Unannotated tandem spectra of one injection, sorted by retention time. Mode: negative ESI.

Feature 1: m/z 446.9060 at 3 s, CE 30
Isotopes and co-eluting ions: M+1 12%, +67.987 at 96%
76.8262;5, 91.8085;6, 100.2719;6, 157.0662;6, 173.4844;26, 173.4936;13, 174.4058;6, 174.9560;100, 214.7059;6, 218.0424;7

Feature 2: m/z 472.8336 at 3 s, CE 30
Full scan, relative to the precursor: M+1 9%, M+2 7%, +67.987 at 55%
102.9487;15, 136.9096;2, 146.9385;100, 190.9284;60

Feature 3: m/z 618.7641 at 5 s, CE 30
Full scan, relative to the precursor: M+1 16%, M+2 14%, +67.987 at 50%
77.9081;5, 102.9484;17, 106.8634;6, 137.1723;6, 146.9386;100, 179.8682;6, 190.9283;88, 260.0440;6, 283.1210;5

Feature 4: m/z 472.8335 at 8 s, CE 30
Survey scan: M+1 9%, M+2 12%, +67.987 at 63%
102.9485;16, 146.9385;100, 190.9284;63, 288.7260;2, 293.1100;2

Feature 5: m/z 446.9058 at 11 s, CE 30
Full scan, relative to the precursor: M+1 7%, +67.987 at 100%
128.0684;3, 154.0524;4, 174.9561;100, 180.8991;4, 213.1914;4, 226.8698;4, 242.9438;8, 262.2904;3

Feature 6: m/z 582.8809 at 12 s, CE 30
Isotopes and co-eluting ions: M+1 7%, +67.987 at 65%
137.9771;7, 174.9562;100, 222.8809;7, 242.9434;61, 273.2316;9, 280.8026;7, 302.0685;8, 310.9315;8, 327.6653;8, 355.7555;8

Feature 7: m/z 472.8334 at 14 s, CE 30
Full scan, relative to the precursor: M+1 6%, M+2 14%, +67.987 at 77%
102.9486;11, 146.9386;100, 148.8157;17, 148.8230;20, 148.8299;34, 148.8381;28, 148.8450;20, 148.8521;14, 148.8588;11, 190.9284;56

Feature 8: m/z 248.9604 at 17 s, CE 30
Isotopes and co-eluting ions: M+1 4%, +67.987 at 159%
92.9195;8, 112.9855;100, 136.9095;7, 163.0508;4, 170.0745;4, 225.1201;5, 227.2060;4

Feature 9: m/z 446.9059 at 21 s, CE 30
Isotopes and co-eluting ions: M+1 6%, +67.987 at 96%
146.9610;5, 158.9784;3, 174.9560;100, 183.1592;2, 242.9434;8, 311.3478;2, 331.2421;2, 357.7362;2, 406.2913;2, 410.9771;2

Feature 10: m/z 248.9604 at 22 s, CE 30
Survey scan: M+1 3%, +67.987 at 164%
92.9196;5, 112.9855;100, 136.9096;7, 150.1398;4

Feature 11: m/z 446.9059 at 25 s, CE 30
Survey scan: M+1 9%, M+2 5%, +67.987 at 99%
136.9093;2, 146.9609;5, 158.9784;3, 174.9560;100, 178.9240;2, 242.9438;9, 255.1843;2, 297.0446;2, 313.2398;2

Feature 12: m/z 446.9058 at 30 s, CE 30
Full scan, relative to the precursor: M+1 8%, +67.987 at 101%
146.9608;6, 174.9560;100, 242.9432;10, 301.9517;2

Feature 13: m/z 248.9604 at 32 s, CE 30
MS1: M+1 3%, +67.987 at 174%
86.4501;23, 112.7920;19, 112.9856;100, 133.6133;21, 137.9866;22, 165.3614;23, 172.4420;30, 173.4814;37, 173.4902;94

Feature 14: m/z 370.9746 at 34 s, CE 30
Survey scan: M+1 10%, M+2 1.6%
126.9047;100

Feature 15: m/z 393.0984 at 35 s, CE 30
78.9188;8, 78.9589;100, 96.9695;22, 126.9049;25, 149.0450;3, 151.0399;5, 180.0663;5, 213.1242;3, 223.0012;4, 241.0119;28

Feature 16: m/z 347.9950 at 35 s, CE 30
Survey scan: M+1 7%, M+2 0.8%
126.9050;100

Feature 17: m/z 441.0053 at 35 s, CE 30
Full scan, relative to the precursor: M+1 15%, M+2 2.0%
126.9047;100

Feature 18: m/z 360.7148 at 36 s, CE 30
92.0264;4, 112.9856;8, 126.9050;50, 128.0352;4, 130.0871;6, 151.0400;100, 152.0433;97, 180.0663;8, 270.1464;5, 360.7146;58

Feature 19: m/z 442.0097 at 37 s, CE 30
126.9049;24, 128.0352;100

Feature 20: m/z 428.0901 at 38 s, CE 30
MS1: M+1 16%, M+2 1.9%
112.9853;100, 113.9888;15, 114.0559;6

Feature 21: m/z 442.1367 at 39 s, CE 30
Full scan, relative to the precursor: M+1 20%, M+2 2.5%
126.9050;12, 128.0352;100

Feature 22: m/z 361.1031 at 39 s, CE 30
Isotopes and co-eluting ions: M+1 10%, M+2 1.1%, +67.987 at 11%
117.0192;7, 126.9050;11, 130.0873;19, 151.0399;100, 152.0433;40, 153.0443;39, 187.1086;12, 199.1087;35, 271.1297;6, 277.1191;6

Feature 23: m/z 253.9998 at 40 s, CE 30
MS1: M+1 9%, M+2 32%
89.0243;9, 90.0275;4, 93.0345;6, 104.0349;3, 118.0508;5, 119.0501;9, 124.0764;3, 125.0715;3, 163.0400;33, 180.0665;100

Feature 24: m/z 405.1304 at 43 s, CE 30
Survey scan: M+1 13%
78.9586;4, 89.0243;100, 90.0276;17, 91.0285;20, 96.9693;4, 118.0508;2, 130.0872;2, 243.1710;2

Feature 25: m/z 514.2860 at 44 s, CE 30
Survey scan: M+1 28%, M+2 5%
200.0924;1, 514.2843;100

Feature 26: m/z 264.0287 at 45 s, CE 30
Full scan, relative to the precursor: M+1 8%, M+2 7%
89.0241;3, 93.0343;8, 102.0559;5, 106.0423;4, 107.0501;2, 119.0502;10, 130.0871;3, 163.0399;31, 180.0664;100, 218.0222;16

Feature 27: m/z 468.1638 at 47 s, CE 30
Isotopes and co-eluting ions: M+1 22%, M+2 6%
93.0456;2, 136.0515;2, 137.0354;4, 154.0621;100

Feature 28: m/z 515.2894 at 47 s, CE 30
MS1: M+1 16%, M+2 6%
112.9852;2, 154.0617;1, 167.0347;1, 180.0655;1, 187.1077;1, 201.1129;2, 201.1232;1, 309.1197;1, 431.1595;1, 515.2876;100

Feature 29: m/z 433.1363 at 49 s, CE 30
78.9587;3, 89.0242;3, 112.9852;2, 118.0508;17, 119.0348;100, 154.0618;2, 166.0620;3, 175.0243;4

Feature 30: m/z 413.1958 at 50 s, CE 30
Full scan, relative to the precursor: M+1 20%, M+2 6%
139.1127;2, 171.1026;10, 211.1339;8, 229.1444;8, 329.2333;100

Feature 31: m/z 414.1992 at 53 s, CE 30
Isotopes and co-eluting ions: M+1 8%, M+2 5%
84.0090;5, 148.8370;4, 171.1027;7, 172.1059;5, 211.1338;4, 212.1370;4, 229.1445;3, 230.1479;5, 329.2334;12, 330.2367;100

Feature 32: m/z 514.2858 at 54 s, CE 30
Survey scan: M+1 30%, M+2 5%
100.9336;8, 145.0614;2, 146.0454;4, 147.0656;1, 158.9749;5, 200.1288;2, 329.2331;5, 330.2365;4, 331.2493;31, 514.2842;100

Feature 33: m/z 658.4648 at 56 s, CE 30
154.0616;10, 171.1023;12, 209.1181;9, 310.2103;9, 327.2176;51, 328.2209;56, 329.2332;98, 330.2366;100, 331.2491;8, 332.2520;9

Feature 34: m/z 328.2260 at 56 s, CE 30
171.1025;80, 172.1059;77, 185.1183;37, 186.1217;43, 197.1183;52, 198.1216;70, 209.1184;44, 210.1216;100, 292.2002;59, 310.2106;56

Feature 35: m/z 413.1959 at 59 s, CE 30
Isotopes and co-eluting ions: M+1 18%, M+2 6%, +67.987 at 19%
171.1027;6, 201.1135;4, 211.1341;4, 229.1445;3, 311.2227;4, 329.2332;100

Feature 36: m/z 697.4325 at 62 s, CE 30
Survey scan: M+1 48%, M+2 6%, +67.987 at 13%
99.8656;3, 132.8240;3, 154.0624;3, 232.2897;3, 245.2714;2, 311.2236;5, 329.2332;100, 331.2488;4, 367.1875;4, 367.2105;4

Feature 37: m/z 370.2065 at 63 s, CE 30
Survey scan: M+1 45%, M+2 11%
97.9690;38, 98.0066;100, 106.0945;36, 145.0614;56, 171.1022;99, 239.2406;36, 286.2117;37, 332.2538;41

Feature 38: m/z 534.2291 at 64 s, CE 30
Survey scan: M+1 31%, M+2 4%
100.9335;100, 158.9754;45

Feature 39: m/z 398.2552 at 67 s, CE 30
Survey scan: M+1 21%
154.0614;10, 193.0843;12, 209.2178;9, 233.1163;10, 314.2427;18, 330.2371;100, 352.2195;29

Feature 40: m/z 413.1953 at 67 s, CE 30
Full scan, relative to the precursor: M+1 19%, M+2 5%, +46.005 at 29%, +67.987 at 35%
95.0481;3, 109.0886;3, 133.8361;4, 145.0618;4, 171.1023;8, 201.1130;5, 211.1331;4, 229.1446;10, 311.2217;5, 329.2332;100

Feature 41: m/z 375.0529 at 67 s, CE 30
78.9588;100, 148.8287;43, 148.8382;41, 148.8470;26, 155.0146;67, 175.0206;54, 231.0127;86, 309.0407;71, 329.0469;69, 329.2338;32

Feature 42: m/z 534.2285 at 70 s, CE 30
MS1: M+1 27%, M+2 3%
79.9726;3, 100.9335;100, 131.9757;3, 158.9753;47, 187.7782;2, 248.3136;2, 266.1773;2, 338.7750;3, 457.7082;3, 512.6025;3

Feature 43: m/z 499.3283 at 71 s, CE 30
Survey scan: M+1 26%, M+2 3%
112.9851;22, 125.0970;14, 151.0398;40, 187.0974;100, 201.1129;11, 309.2070;16, 311.2233;27, 327.2175;12, 329.2330;10, 499.3286;30

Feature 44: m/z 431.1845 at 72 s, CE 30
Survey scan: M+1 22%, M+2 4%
96.9596;9, 96.9691;15, 100.9333;9, 162.2042;10, 241.8749;9, 277.1804;13, 311.2225;84, 355.1675;57, 385.1793;51, 395.2438;100

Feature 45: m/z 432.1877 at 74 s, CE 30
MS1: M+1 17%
81.0611;56, 100.9332;62, 144.8371;63, 192.2182;75, 263.9142;63, 308.8593;67, 312.2271;100, 356.1721;92

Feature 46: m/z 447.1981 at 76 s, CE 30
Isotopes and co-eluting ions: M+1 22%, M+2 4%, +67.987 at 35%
112.9854;71, 113.0447;7, 121.0885;8, 174.9557;23, 233.1157;12, 247.1816;8, 293.2118;18, 311.2227;100, 337.7937;8, 377.0518;8

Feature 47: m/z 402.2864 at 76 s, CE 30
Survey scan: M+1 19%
148.8084;30, 148.8202;35, 148.8319;100, 148.8499;44, 203.2037;20, 260.0453;21, 265.1478;27, 295.7727;19

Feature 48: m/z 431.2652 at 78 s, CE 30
96.9598;25, 96.9695;24, 233.1404;20, 262.0487;19, 288.6856;20, 288.9272;17, 311.2224;61, 355.1676;100, 385.1785;91, 395.2437;28

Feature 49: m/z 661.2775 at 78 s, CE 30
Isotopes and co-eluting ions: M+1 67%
78.9589;16, 152.9957;100, 171.0062;69, 227.0328;4, 277.2176;7, 279.2338;10, 315.0492;7, 433.2363;16, 593.2723;19, 661.2783;6

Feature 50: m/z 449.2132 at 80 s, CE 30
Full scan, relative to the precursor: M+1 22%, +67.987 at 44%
112.9855;53, 129.0915;11, 223.0946;6, 223.1315;5, 297.1528;15, 299.1994;6, 313.2384;100, 317.2098;9, 335.2205;38, 381.2259;5

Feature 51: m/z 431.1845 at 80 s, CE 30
96.9596;50, 127.8549;47, 133.8300;52, 152.9952;61, 177.1848;58, 179.1931;48, 185.1364;50, 211.8998;56, 311.2240;74, 355.1676;100

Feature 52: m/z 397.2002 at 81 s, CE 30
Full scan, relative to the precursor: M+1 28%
129.0921;6, 145.0612;2, 171.1022;3, 183.1389;13, 201.1133;13, 277.2174;3, 295.2274;10, 311.2222;3, 313.2384;100, 329.2327;3

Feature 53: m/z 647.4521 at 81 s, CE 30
129.0918;18, 223.0954;15, 223.1308;7, 233.1157;7, 311.2224;35, 313.2384;100, 317.2095;16, 333.2057;13, 335.2203;57, 397.1915;9

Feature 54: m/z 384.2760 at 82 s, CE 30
160.8786;75, 198.0232;71, 224.8999;100, 245.2506;84

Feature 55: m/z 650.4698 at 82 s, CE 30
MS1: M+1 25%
129.0920;22, 223.0952;23, 224.0988;14, 300.2023;7, 313.2384;100, 314.2417;90, 317.2096;18, 318.2131;20, 335.2202;53, 336.2237;55

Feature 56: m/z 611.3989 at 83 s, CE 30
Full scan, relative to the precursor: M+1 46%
297.1529;100

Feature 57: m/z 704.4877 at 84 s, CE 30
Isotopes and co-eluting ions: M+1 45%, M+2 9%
313.2385;13, 314.2412;3, 390.2397;100

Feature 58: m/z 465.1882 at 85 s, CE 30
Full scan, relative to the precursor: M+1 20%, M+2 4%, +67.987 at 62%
112.9855;18, 151.0396;7, 185.1178;6, 201.1132;9, 223.0950;33, 313.2384;100, 317.2097;13, 335.2209;34, 429.3008;5, 447.3109;8

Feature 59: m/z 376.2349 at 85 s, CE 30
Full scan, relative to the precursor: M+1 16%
78.9587;28, 143.9146;22, 148.8100;41, 148.8198;53, 148.8305;100, 148.8410;72, 148.8503;62, 148.8610;26, 148.8697;21, 218.2397;35

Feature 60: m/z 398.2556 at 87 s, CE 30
84.0090;55, 124.9732;6, 169.1247;6, 201.1136;25, 202.1166;14, 208.8467;6, 292.8523;6, 296.2322;8, 313.2392;22, 314.2419;100

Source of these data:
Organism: Helicoverpa armigera
Instrument: Thermo Fusion Tribrid Orbitrap
Method: negative mode
Time: late response (48 h)
Treatment: artificial diet (control)
Material: whole larvae
Medium: artificial diet
Run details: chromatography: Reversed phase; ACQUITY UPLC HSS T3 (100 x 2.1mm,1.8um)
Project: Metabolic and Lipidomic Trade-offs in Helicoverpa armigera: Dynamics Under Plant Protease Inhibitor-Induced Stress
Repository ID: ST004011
